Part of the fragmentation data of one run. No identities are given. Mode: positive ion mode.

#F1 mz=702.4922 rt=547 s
199.152 1
320.296 2
412.287 1
558.486 1
560.496 1
656.470 1
682.581 1
699.550 1
699.603 1
702.492 100

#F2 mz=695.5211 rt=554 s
321.242 11
322.243 3
323.256 3
395.258 40
396.261 12
414.298 3
678.577 6
679.577 3
693.503 12
695.522 100

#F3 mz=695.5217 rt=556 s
255.209 3
321.242 10
322.243 2
395.260 6
396.264 3
414.301 4
678.580 4
679.580 3
693.505 10
695.521 100

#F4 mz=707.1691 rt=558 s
334.275 7
355.072 10
356.072 7
357.069 10
358.070 5
524.500 6
653.479 6
703.616 15
704.624 17
707.170 100

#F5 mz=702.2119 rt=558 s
223.066 49
267.002 30
299.063 37
355.072 100
356.070 30
371.103 34
429.090 30
524.503 38
558.485 43
560.505 34

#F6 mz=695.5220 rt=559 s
321.242 1
323.262 1
395.256 2
413.270 1
656.464 1
678.582 2
679.584 1
680.595 1
693.505 5
695.522 100

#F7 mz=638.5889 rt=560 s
355.265 4
382.350 5
494.496 6
495.500 3
601.419 2
635.146 2
635.452 2
635.489 1
636.570 16
638.588 100

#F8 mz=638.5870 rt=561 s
355.266 2
382.351 4
494.494 5
495.504 2
601.426 3
602.429 2
635.457 6
636.459 3
636.573 16
638.588 100

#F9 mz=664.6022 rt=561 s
341.024 1
355.260 1
357.281 1
360.029 1
380.336 2
382.348 4
383.349 2
413.267 1
662.588 21
664.604 100

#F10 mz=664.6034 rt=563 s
161.133 1
184.888 1
367.292 1
380.336 1
382.348 7
383.350 1
388.301 1
662.511 1
662.585 17
664.603 100

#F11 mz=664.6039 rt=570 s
380.334 2
382.347 3
383.354 1
414.303 1
625.412 1
661.473 1
662.587 12
664.603 100

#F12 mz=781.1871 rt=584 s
223.066 5
281.053 6
285.011 5
299.062 8
301.059 5
355.073 16
356.073 11
357.070 14
358.071 5
781.188 100

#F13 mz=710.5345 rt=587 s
158.082 4
201.165 3
339.271 8
340.271 4
414.300 24
415.305 8
454.294 74
455.297 22
708.166 4
710.533 100

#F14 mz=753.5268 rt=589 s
158.967 4
313.182 5
476.280 21
553.393 9
685.478 13
694.576 17
695.582 6
696.588 8
750.538 5
753.526 100

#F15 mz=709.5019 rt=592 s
135.118 8
215.182 11
229.159 7
229.197 10
321.260 23
339.269 35
414.301 100
569.387 10
707.169 12
709.501 90

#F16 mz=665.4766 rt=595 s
128.031 1
358.282 1
421.265 2
459.275 1
576.461 3
577.461 1
627.421 1
662.584 1
663.494 15
665.476 100

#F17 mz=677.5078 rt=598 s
128.034 1
348.250 2
417.275 2
435.284 10
436.287 2
590.476 8
591.479 3
659.499 3
675.498 1
677.507 100

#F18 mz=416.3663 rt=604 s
107.050 5
121.105 5
123.081 8
150.069 21
151.077 100
152.081 23
177.092 8
191.108 22
215.181 5
416.365 20

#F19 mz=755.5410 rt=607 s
255.210 3
419.252 2
678.592 1
696.594 9
697.594 3
699.488 3
700.496 2
738.603 1
752.537 1
755.544 100

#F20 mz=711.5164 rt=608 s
355.264 1
709.172 1
711.518 100

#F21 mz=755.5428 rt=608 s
255.211 3
539.484 3
678.584 3
694.568 3
696.594 14
697.478 4
697.594 5
699.492 4
738.600 3
755.544 100

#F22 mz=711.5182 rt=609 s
411.290 1
711.518 100

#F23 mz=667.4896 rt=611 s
382.347 1
555.365 1
627.490 1
664.605 2
665.606 2
667.492 100

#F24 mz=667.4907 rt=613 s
382.347 1
555.368 1
664.602 2
665.599 1
667.491 100

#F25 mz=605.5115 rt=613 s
277.224 4
321.241 5
323.256 34
324.259 7
546.482 9
547.492 4
602.526 4
603.439 8
603.495 11
605.511 100

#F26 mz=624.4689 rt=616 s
455.988 2
475.994 2
477.993 4
540.006 10
558.018 4
622.029 100
624.467 36

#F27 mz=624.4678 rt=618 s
393.973 3
455.991 2
475.996 3
477.990 5
540.006 12
558.017 4
622.029 100
624.468 23

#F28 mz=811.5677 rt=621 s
419.253 3
449.288 70
450.293 21
451.292 2
653.513 2
675.495 2
676.498 2
699.495 2
701.506 1
811.568 100

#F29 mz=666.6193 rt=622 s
101.071 1
255.213 1
382.350 5
397.222 1
663.403 1
663.449 2
664.450 2
664.527 2
664.602 15
666.619 100

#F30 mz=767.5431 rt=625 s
405.263 100
406.265 24
407.267 3
419.254 10
699.495 5
701.507 6
702.510 3
703.523 3
765.547 2
767.541 71

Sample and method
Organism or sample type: Homo sapiens
Mass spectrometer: maXis
Preparation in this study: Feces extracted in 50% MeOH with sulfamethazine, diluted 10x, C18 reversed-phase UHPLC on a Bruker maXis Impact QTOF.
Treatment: no buffer
Method: C18 RP-UHPLC, Bruker maXis Impact
Material: feces
Clinical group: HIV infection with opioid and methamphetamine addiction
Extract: 50% methanol
Project: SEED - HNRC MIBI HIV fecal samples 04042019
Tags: CMI, SEED, HIV, fecal, Human
